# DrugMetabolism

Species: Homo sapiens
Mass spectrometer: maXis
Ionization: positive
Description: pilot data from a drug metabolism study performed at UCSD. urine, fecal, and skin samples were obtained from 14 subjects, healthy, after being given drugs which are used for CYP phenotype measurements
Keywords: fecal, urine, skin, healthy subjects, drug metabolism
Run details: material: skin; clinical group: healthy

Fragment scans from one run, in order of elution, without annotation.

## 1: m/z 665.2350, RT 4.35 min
INTENSE:
351.1206, 337.1059
MODERATE:
352.1258, 338.1100
FAINT:
663.2846, 357.1454, 663.4252, 335.2097, 663.3652, 353.1398, 661.3976, 165.0558, 604.4128, 133.0837

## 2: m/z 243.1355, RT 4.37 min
INTENSE:
243.1340
MODERATE:
203.0512
FAINT:
126.1020, 181.1547, 207.1462, 237.1168, 154.1267, 183.0707, 226.1232, 223.0562, 117.0883, 185.9729, 125.0753

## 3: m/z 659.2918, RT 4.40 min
INTENSE:
345.1807
MODERATE:
337.1034, 346.1849
FAINT:
289.1096, 365.1389, 657.2581, 616.2618, 355.1568, 657.3395, 287.1662, 603.4075, 629.4628, 640.4135, 338.1053

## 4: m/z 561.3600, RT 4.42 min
INTENSE:
561.3588
FAINT:
559.3252, 559.2930, 345.2095, 337.1057, 347.2383, 505.3055, 559.4714, 249.1704, 419.2417, 527.1956, 541.1317, 243.1042, 387.1769

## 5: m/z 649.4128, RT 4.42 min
INTENSE:
337.1046
MODERATE:
649.4103, 338.1079
FAINT:
335.2213, 333.2055, 647.3666, 647.4123, 351.1632, 647.3445, 339.1160

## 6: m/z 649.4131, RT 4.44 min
INTENSE:
337.1041, 649.4125
MODERATE:
338.1082
FAINT:
337.2322, 647.3433, 337.1519, 646.3666

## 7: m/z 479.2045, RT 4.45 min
INTENSE:
479.2043
FAINT:
333.1734, 135.1148, 476.3039, 477.3161, 374.2114, 223.1521, 367.1569, 362.1823, 459.3376, 261.1290, 201.0761, 263.2188, 352.1674

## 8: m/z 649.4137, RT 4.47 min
INTENSE:
649.4131
MODERATE:
337.1047
FAINT:
365.1316, 338.1066, 593.3685, 308.2286, 647.4252, 365.1847, 616.8594, 616.8257, 366.1439, 616.3655, 465.7290, 593.2809

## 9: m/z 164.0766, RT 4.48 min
INTENSE:
105.0297
MODERATE:
164.0770, 106.0343

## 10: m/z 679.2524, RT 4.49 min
INTENSE:
337.1044, 365.1366
MODERATE:
338.1076, 366.1419
FAINT:
339.1136, 677.4072, 367.1425

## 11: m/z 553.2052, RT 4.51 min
INTENSE:
553.2042
MODERATE:
551.3221, 551.5667
FAINT:
333.0934, 149.0564, 551.6539, 550.3369, 550.6331, 188.1019, 334.0991, 193.0849, 239.0982, 133.0832, 247.2058

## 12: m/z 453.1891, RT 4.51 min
INTENSE:
453.1897
FAINT:
397.2933, 348.1894, 347.1982, 451.3291, 258.2838, 451.2678, 300.2051, 388.1814, 427.3235, 421.2959, 105.0867, 123.0472, 257.1051

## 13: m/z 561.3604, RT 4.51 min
INTENSE:
561.3616
MODERATE:
559.3737
FAINT:
559.3367, 133.0802, 451.2306, 161.1133, 166.0869, 403.2432, 345.2622, 529.3540, 265.1155, 528.8081, 345.2059, 284.1341

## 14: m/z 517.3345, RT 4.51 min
INTENSE:
517.3332
MODERATE:
515.3647, 515.3099
FAINT:
514.3435, 515.2621, 232.1388, 514.4020, 278.1587, 175.0951, 215.9838, 484.3002, 231.1363, 146.0359, 350.1791

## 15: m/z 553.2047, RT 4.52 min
INTENSE:
553.2052
MODERATE:
551.3181
FAINT:
551.6588, 333.0951, 388.3052, 431.1700, 89.0544, 550.3295, 117.0883, 399.2418, 551.5703, 334.0994, 124.0757, 149.0541

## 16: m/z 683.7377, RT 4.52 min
INTENSE:
683.7341
MODERATE:
366.1404, 365.1364, 338.1064, 337.1042, 682.0853, 680.4609, 681.7449, 681.3965
FAINT:
133.0815, 177.1104, 367.1407, 339.1115, 681.4656

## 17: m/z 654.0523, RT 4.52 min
INTENSE:
654.0484
MODERATE:
337.1044, 652.3907, 353.1779
FAINT:
652.0435, 89.0539, 291.2328, 365.1387, 338.1114, 133.0845, 85.0958, 177.1100, 337.1747, 651.3274

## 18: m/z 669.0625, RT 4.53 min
INTENSE:
669.0594
MODERATE:
667.0592, 667.4016
FAINT:
133.0827, 89.0547, 666.7208, 166.0882, 666.4155, 177.1127, 247.2057, 210.1189, 365.1324, 333.2202, 144.0743

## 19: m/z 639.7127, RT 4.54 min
INTENSE:
639.7086
MODERATE:
637.7092, 637.3721, 638.0502
FAINT:
133.0829, 636.4344, 177.1089, 163.0728, 365.1389, 637.4268, 311.2041, 495.2543, 89.0556, 188.1010

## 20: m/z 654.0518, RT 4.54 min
INTENSE:
654.0494
MODERATE:
652.3799, 365.1335, 133.0834, 89.0554
FAINT:
296.2983, 232.1324, 652.0440, 166.0893, 651.4072, 366.1397, 163.0733, 337.1088, 407.2103

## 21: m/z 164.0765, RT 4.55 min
INTENSE:
105.0292
MODERATE:
164.0766, 106.0331

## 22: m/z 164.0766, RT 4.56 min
INTENSE:
105.0294
MODERATE:
164.0770, 106.0326

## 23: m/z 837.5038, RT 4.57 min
INTENSE:
837.4990
MODERATE:
835.0209
FAINT:
835.5226, 133.0826, 177.1095, 291.2314, 834.4927, 247.2027, 221.1385, 292.2306, 451.2350, 407.2044, 335.2602, 232.1273

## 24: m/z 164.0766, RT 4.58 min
INTENSE:
105.0293
MODERATE:
164.0762
FAINT:
106.0329

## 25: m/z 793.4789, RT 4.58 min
INTENSE:
793.4733
MODERATE:
791.4932, 790.9911
FAINT:
133.0823, 790.4642, 177.1109, 243.1508, 221.1387, 291.2343, 89.0549, 265.1629, 87.0386, 453.1583, 124.0784

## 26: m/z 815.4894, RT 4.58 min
INTENSE:
815.4871
MODERATE:
813.0046
FAINT:
813.5086, 812.4803, 133.0827, 177.1088, 221.1370, 291.2317, 265.1658, 247.2025, 783.4848, 166.0868, 341.2670, 89.0537

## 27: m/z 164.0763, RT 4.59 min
INTENSE:
105.0294
MODERATE:
164.0767, 106.0321

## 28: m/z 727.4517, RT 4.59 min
INTENSE:
724.9533, 133.0827, 177.1109, 725.4576, 89.0552
MODERATE:
221.1387, 291.2306, 247.2042, 724.4269, 199.1243, 265.1647, 87.0396, 131.0655, 243.1536

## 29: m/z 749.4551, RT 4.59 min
INTENSE:
749.4468
MODERATE:
746.9669, 747.4680
FAINT:
133.0829, 89.0547, 177.1093, 221.1384, 746.4368, 291.2315, 243.1495, 155.0976, 247.2070, 265.1660, 87.0401

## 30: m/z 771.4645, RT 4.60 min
INTENSE:
771.4601
MODERATE:
768.9810, 769.4841
FAINT:
133.0829, 89.0554, 177.1086, 768.4472, 221.1363, 760.4587, 247.2052, 291.2311, 265.1684, 739.4680, 188.0989

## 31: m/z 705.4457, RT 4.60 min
INTENSE:
365.1363
MODERATE:
366.1396

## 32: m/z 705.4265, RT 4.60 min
INTENSE:
365.1362
MODERATE:
705.4218, 366.1401
FAINT:
702.9444, 703.4414, 133.0828, 177.1104

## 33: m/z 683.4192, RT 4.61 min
INTENSE:
680.9285, 133.0834, 177.1100, 681.4336, 89.0553
MODERATE:
366.1384, 365.1360, 221.1372, 291.2337, 680.4003, 199.1238, 243.1512, 265.1647, 247.2046

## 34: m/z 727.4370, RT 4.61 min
INTENSE:
727.4342
FAINT:
724.9513, 725.4572, 177.1108, 133.0840, 89.0557, 221.1381, 199.1262, 724.4229, 291.2332, 188.1022, 155.0969, 265.1610, 243.1551

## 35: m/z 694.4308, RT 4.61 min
INTENSE:
133.0830, 691.3984, 89.0542, 177.1106, 694.4352, 691.8985, 166.0880
MODERATE:
291.2319, 188.1012, 276.1564, 311.2015, 247.2032, 355.2274, 232.1285

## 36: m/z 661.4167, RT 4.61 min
INTENSE:
658.9128, 659.4130, 133.0830, 177.1102, 365.1357, 89.0549
MODERATE:
291.2326, 221.1374, 658.3853, 199.1260, 247.2062, 265.1650, 650.4056, 165.0880

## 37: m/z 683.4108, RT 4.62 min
INTENSE:
683.4083
FAINT:
680.9261, 681.4319, 133.0827, 291.2292, 221.1376, 89.0550, 366.1403, 177.1108, 365.1369, 247.2066, 680.4016, 166.0897, 265.1659

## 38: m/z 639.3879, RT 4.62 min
INTENSE:
639.3829
FAINT:
636.8984, 133.0832, 637.4004, 89.0550, 221.1376, 177.1095, 291.2312, 636.3721, 199.1241, 247.2020, 165.0892, 85.0960, 628.3925

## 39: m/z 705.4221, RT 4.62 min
INTENSE:
705.4206
MODERATE:
365.1364
FAINT:
702.9421, 703.4469, 133.0844, 366.1392, 177.1093, 702.4068, 89.0531, 265.1642, 694.4224, 694.9304, 155.0977, 221.1332

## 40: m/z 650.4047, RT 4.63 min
INTENSE:
337.1069, 133.0817, 647.3724
MODERATE:
89.0546, 177.1106, 648.3705, 232.1277, 647.8658, 254.1419, 291.2315, 647.4184, 166.0877, 210.1165, 407.2003

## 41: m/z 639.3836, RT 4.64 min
INTENSE:
639.3821
FAINT:
636.9020, 133.0823, 177.1101, 637.4100, 636.3704, 199.1224, 291.2347, 89.0539, 247.2061, 628.3909, 166.0903, 165.0884, 221.1356

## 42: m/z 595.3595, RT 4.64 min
INTENSE:
595.3560
FAINT:
133.0823, 89.0554, 592.3477, 177.1096, 593.3751, 592.8709, 291.2313, 221.1386, 199.1253, 584.8629, 247.2055, 121.0606, 209.1134

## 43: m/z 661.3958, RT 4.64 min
INTENSE:
661.3940
MODERATE:
658.9152
FAINT:
659.4181, 89.0545, 177.1112, 133.0830, 291.2343, 658.3788, 365.1357, 221.1369, 165.0881, 199.1234, 188.1010, 247.2059

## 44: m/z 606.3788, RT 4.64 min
INTENSE:
603.3478, 603.8489, 177.1109, 133.0815, 166.0886, 89.0552, 210.1159, 291.2295, 254.1444, 604.3434, 144.0747
MODERATE:
365.1352, 407.2005, 451.2310

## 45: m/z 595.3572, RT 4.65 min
INTENSE:
595.3563
FAINT:
593.3817, 133.0821, 592.8749, 177.1107, 89.0553, 592.3458, 291.2317, 221.1359, 584.3652, 584.8683, 199.1236, 121.0638, 165.0861

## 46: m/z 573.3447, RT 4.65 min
INTENSE:
573.3430
FAINT:
133.0825, 570.3342, 89.0557, 570.8571, 177.1102, 571.3612, 562.3578, 121.0613, 570.9989, 221.1399, 165.0890, 570.6646, 199.1247

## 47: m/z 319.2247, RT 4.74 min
INTENSE:
319.2248
MODERATE:
151.0943
FAINT:
169.1910, 89.0533, 305.6928, 164.0827, 157.0714, 299.1600, 317.7036, 96.0855, 203.1482, 133.0750, 247.0752, 302.2224

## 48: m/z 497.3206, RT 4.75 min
INTENSE:
497.3201
FAINT:
133.0832, 89.0546, 177.1108, 495.3899, 327.2029, 85.0966, 494.8188, 495.3268, 486.3365, 494.3054, 166.0887, 221.1334, 495.2876

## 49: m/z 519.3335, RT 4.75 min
INTENSE:
517.3713
MODERATE:
519.3333
FAINT:
133.0836

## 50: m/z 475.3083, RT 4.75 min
INTENSE:
473.3457
MODERATE:
475.3069
FAINT:
133.0830

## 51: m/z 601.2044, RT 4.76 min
INTENSE:
601.2048
FAINT:
381.0978, 233.0783, 479.1665, 177.1099, 598.3929, 382.0999, 480.1682, 583.4442, 518.3708, 599.3582, 383.0992, 563.8604, 221.1414

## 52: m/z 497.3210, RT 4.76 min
INTENSE:
497.3202
FAINT:
133.0827, 89.0548, 177.1099, 495.3914, 494.3104, 494.8154, 155.0984, 327.2011, 85.0960, 113.1280, 495.3348, 221.1393, 395.2316

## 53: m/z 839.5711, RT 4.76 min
INTENSE:
839.5689
FAINT:
836.6242, 835.6162, 837.5535

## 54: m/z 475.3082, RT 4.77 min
INTENSE:
473.3457, 475.3063
FAINT:
133.0832, 89.0553

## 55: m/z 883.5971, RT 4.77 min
INTENSE:
883.5953
FAINT:
879.6462, 880.6430, 881.5835

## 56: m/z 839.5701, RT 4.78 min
INTENSE:
839.5699
FAINT:
835.6219, 836.6174

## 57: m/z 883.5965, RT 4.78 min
INTENSE:
883.5955
FAINT:
879.6531

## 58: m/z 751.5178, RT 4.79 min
INTENSE:
751.5173

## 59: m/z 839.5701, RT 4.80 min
INTENSE:
839.5698
FAINT:
835.6119, 836.6144

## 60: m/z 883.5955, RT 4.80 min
INTENSE:
883.5972
FAINT:
879.6398, 880.6405

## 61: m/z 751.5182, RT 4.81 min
INTENSE:
751.5181

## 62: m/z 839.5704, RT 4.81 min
INTENSE:
839.5693
FAINT:
835.6135, 836.6177

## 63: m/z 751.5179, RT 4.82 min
INTENSE:
751.5175
FAINT:
747.5623

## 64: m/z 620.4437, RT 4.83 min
INTENSE:
620.4423
FAINT:
540.0082, 558.0158, 477.9887

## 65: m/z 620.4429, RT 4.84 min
INTENSE:
620.4429
FAINT:
540.0051, 558.0150, 477.9889

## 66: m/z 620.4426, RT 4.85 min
INTENSE:
620.4423
FAINT:
540.0036

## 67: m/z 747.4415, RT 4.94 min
INTENSE:
445.2332
MODERATE:
446.2359
FAINT:
744.3870, 389.1704, 745.3903, 743.3887, 447.2368

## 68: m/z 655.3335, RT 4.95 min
INTENSE:
655.3332
FAINT:
355.2783, 133.0840, 338.1092, 365.1413, 653.4279, 89.0541, 652.0629, 652.4166, 641.4901, 445.2290, 337.1020, 597.4611, 281.2461

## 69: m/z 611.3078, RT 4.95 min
INTENSE:
611.3074
FAINT:
133.0850, 429.3736, 597.4559, 311.2535, 221.1397, 281.2515, 553.4283, 89.0499, 411.3598, 609.4285

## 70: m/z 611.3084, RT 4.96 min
INTENSE:
611.3082
FAINT:
133.0824, 597.4567, 415.2545, 177.1101, 608.0350, 608.3600, 89.0544, 609.3680, 147.0445, 221.1395, 608.6969, 609.0399

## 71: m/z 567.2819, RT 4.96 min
INTENSE:
567.2811
FAINT:
384.3380, 133.0833, 383.3279, 553.4332, 565.3716, 89.0546, 177.1104, 371.2222, 509.4080

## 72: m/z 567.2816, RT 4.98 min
INTENSE:
567.2809
FAINT:
177.1081, 384.3380, 133.0817, 371.2279, 553.4390, 565.3629, 89.0551, 383.3309, 281.2465, 402.3487, 157.0986, 265.1632, 554.4294

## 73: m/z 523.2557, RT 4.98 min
INTENSE:
523.2550
FAINT:
327.1992, 521.3482, 133.0835, 509.4070, 177.1094, 521.3272, 444.3369, 89.0549, 127.1445, 443.3397, 85.0973, 465.3828, 521.4046

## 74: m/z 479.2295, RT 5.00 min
INTENSE:
479.2287
FAINT:
283.1758, 133.0836, 89.0554, 477.3276, 177.1123, 465.3792, 461.3312, 113.1272, 127.1438, 135.1147, 239.1474, 443.3606, 125.0897

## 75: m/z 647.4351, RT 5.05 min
INTENSE:
647.4321
MODERATE:
337.1045
FAINT:
338.1049, 645.4323, 644.4272, 184.0657, 365.1362, 645.3484, 269.2513, 547.3871, 233.1610, 271.2167, 608.1438, 643.5218

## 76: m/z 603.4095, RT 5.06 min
INTENSE:
603.4082
FAINT:
601.3887, 601.4661, 600.4017, 217.1878, 256.2295, 163.0695, 432.2473, 192.1054, 601.3057, 210.1151, 342.8474, 393.2248, 441.4090

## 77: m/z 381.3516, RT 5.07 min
INTENSE:
381.3546
MODERATE:
324.3268, 289.2480, 363.3209, 233.2240, 145.0998, 119.0830, 325.1767
FAINT:
109.1016, 267.1194, 185.1260, 271.2408, 166.1658, 159.1245

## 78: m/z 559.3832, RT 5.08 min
INTENSE:
559.3820
FAINT:
557.3677, 557.3090, 556.3709, 557.4279, 556.2886, 209.1191, 541.5071, 165.0849, 556.4067, 410.2389, 329.2270, 333.2107, 261.0994

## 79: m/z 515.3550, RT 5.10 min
INTENSE:
515.3593, 513.3569
MODERATE:
397.2750
FAINT:
398.2801, 455.3165, 439.2971, 185.1160, 400.3009, 313.2087, 397.2177, 385.3128, 133.0816, 397.0941, 314.2020

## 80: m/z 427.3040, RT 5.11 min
INTENSE:
427.3036
MODERATE:
309.2781
FAINT:
225.0756, 383.3665, 411.3617, 409.3360, 197.0756, 207.0984, 309.1736, 225.1070, 425.3392, 191.1765, 412.3707, 267.0266

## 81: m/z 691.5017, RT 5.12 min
INTENSE:
691.4958
FAINT:
689.4828, 688.4073, 337.1086, 689.4235, 689.3901, 365.1346, 261.1091, 688.9128, 347.2542, 630.4211, 320.1867, 688.4609, 287.1677

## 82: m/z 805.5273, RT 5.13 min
INTENSE:
805.5284
FAINT:
184.0694, 801.4897, 803.4880, 803.5757, 801.5560, 337.1096, 133.0867, 803.4393, 177.1090, 802.4938, 223.1364, 803.9636, 452.2668

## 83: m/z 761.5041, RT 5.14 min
INTENSE:
761.5018
FAINT:
759.4872, 759.4495, 337.1031, 369.2894, 759.9975, 758.4705, 757.4651, 355.2959, 417.2898, 460.2844, 445.2297, 678.6684, 397.2948

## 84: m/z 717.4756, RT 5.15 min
INTENSE:
717.4766
FAINT:
715.4934, 715.4469, 133.0892, 177.1168, 714.4880, 234.1740, 715.9612, 714.5467, 369.2402, 138.0299, 659.4203, 463.2389, 714.2882

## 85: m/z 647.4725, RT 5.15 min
INTENSE:
647.4697
MODERATE:
337.1050
FAINT:
645.4144, 338.1143, 644.4540, 645.4566, 645.9065, 281.2387, 457.3814, 296.1959, 394.9127, 232.1352, 355.2828, 194.1074

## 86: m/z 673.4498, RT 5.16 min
INTENSE:
673.4490
FAINT:
671.4547, 365.1349, 337.1004, 670.4484, 177.1129, 671.3465, 658.4457, 670.9182, 671.5261, 655.4969, 163.1091, 671.7365, 670.4060

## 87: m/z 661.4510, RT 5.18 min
INTENSE:
661.4492
FAINT:
659.4229, 659.4724, 365.1353, 337.1032, 658.4091, 89.0560, 269.1823, 177.1176, 335.2534, 231.0417, 404.0802, 277.2136, 338.1026

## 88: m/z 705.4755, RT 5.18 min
INTENSE:
705.4749
FAINT:
365.1346, 703.4731, 702.4541, 366.1410, 338.1019, 363.2485, 337.1015, 393.2641, 702.5269, 703.9376, 188.1019, 693.4029, 702.2550

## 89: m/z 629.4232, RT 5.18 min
INTENSE:
629.4231
FAINT:
627.4255, 626.3774, 108.0814, 626.8773, 175.1403, 117.0893, 233.1796, 133.0817, 627.3776, 627.4717, 626.5062, 626.4749, 166.0918

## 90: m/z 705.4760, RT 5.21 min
INTENSE:
705.4755
FAINT:
365.1366, 703.4889, 702.4495, 703.4352, 337.1058, 366.1355, 175.1295, 283.2612

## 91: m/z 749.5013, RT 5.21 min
INTENSE:
749.5015
FAINT:
746.5145, 747.5181, 745.5051, 747.8057, 747.4821, 166.0830, 322.2424, 177.1123, 747.4186, 300.2325, 337.1059, 184.0756, 235.7920
